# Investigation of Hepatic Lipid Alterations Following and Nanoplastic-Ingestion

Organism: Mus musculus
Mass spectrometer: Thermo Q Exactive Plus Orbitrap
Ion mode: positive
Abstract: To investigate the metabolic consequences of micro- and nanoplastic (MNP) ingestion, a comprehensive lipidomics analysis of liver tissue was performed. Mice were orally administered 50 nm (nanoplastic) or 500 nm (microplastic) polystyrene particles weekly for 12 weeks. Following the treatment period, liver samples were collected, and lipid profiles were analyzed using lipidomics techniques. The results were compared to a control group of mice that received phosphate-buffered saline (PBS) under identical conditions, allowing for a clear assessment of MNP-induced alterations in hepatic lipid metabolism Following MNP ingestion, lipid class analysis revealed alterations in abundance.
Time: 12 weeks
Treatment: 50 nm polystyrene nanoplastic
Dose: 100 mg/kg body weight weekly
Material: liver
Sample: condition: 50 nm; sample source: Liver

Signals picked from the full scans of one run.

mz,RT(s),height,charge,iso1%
416.266,661,4.2e4,-,-
389.159,661,3.8e4,-,-
413.157,661,3.5e4,-,-
387.141,661,1.4e4,-,-
403.136,662,3.7e4,-,-
410.238,662,3.5e4,-,-
395.255,662,2.7e4,-,-
385.206,662,2.5e4,-,-
399.439,662,1.1e4,-,-
411.346,662,1.1e4,-,-
384.772,662,6.9e4,-,-
390.214,662,3.8e4,-,-
428.285,662,3.5e4,-,-
412.326,662,3.2e4,-,-
399.738,662,2.9e4,-,-
407.352,662,2.1e4,-,-
382.295,662,2.1e4,-,-
411.264,662,1.3e4,-,-
401.342,662,1.2e4,-,-
393.166,662,1.1e4,-,-
421.235,662,1.1e4,-,-
408.332,662,7.7e3,-,-
408.753,663,3.5e4,-,-
386.217,663,2.5e4,-,-
423.236,663,1.3e4,-,-
389.304,663,1.0e4,-,-
410.255,663,7.2e3,-,-
419.275,663,6.7e3,-,-
399.748,664,4.6e4,-,-
408.244,664,3.9e4,-,-
398.290,664,3.0e4,-,-
404.300,664,2.6e4,-,-
412.342,664,2.4e4,-,-
382.368,664,2.2e4,-,-
413.378,664,2.1e4,-,-
380.155,664,2.0e4,-,-
381.189,664,1.2e4,-,-
427.357,664,1.1e4,-,-
421.403,664,1.0e4,-,-
396.295,664,8.7e3,-,-
380.337,664,5.1e4,-,-
392.243,664,4.6e4,-,-
410.202,664,2.9e4,-,-
426.394,664,2.2e4,-,-
421.751,664,1.9e4,2,53
390.716,664,1.8e4,-,-
396.240,664,1.2e4,-,-
389.345,664,9.8e3,-,-
401.194,664,9.4e3,-,-
413.194,664,7.9e3,-,-
425.253,665,4.0e4,-,-
416.267,665,3.4e4,-,-
383.367,665,3.0e4,-,-
383.279,665,2.8e4,-,-
407.150,665,2.7e4,-,-
396.703,665,2.3e4,-,-
406.316,665,2.1e4,-,-
413.206,665,1.8e4,-,-
394.253,665,1.7e4,-,-
388.393,665,1.6e4,-,-
413.308,665,1.6e4,-,-
425.373,665,1.5e4,-,-
407.679,665,8.7e3,-,-
403.714,665,7.7e3,-,-
411.286,665,7.1e3,-,-
409.294,665,2.9e4,-,-
425.193,665,2.1e4,-,-
410.762,665,2.1e4,-,-
413.230,665,1.6e4,-,-
420.295,665,9.9e3,-,-
387.235,665,9.8e3,-,-
423.346,665,9.1e3,-,-
428.373,666,4.0e4,-,-
427.281,666,3.5e4,-,-
406.249,666,3.4e4,-,-
404.264,666,3.2e4,-,-
430.243,666,3.1e4,-,-
386.399,666,3.0e4,-,-
386.277,666,2.9e4,-,-
415.272,666,2.7e4,-,-
427.173,666,2.0e4,-,-
392.337,666,1.9e4,-,-
421.241,666,1.6e4,-,-
410.347,666,9.6e3,-,-
380.309,666,9.0e3,-,-
387.249,666,7.8e3,-,-
415.263,666,4.3e4,-,-
395.255,666,2.8e4,-,-
384.210,666,2.8e4,-,-
398.256,666,2.3e4,-,-
399.178,666,1.9e4,-,-
408.347,666,1.7e4,-,-
405.115,666,1.7e4,-,-
400.290,666,1.6e4,-,-
399.196,666,1.6e4,-,-
387.366,666,1.4e4,-,-
400.361,666,1.3e4,-,-
390.271,666,7.8e3,-,-
385.147,666,7.1e3,-,-
422.191,667,2.6e4,-,-
383.254,667,2.0e4,-,-
406.280,667,1.6e4,-,-
419.242,667,1.1e4,-,-
380.192,667,6.9e3,-,-
386.740,667,3.1e4,-,-
412.451,667,2.4e4,-,-
386.166,667,1.6e4,-,-
423.383,667,1.5e4,-,-
382.258,667,1.4e4,-,-
397.294,668,3.7e4,-,-
405.188,668,1.9e4,-,-
393.335,668,1.5e4,-,-
406.368,668,9.0e3,-,-
390.215,668,3.9e4,-,-
389.199,668,8.1e3,-,-
402.191,669,3.3e4,-,-
422.202,669,2.7e4,-,-
393.751,669,2.1e4,-,-
400.179,669,9.9e3,-,-
413.290,669,7.4e3,-,-
401.287,669,3.0e4,-,-
427.305,669,2.9e4,-,-
422.384,669,1.7e4,-,-
383.222,669,8.6e3,-,-
397.214,670,4.1e4,-,-
401.157,670,3.7e4,-,-
397.162,670,3.0e4,-,-
383.247,670,3.3e4,-,-
402.107,670,9.4e3,-,-
390.321,671,3.0e4,-,-
414.197,671,2.1e4,-,-
403.739,671,3.0e4,-,-
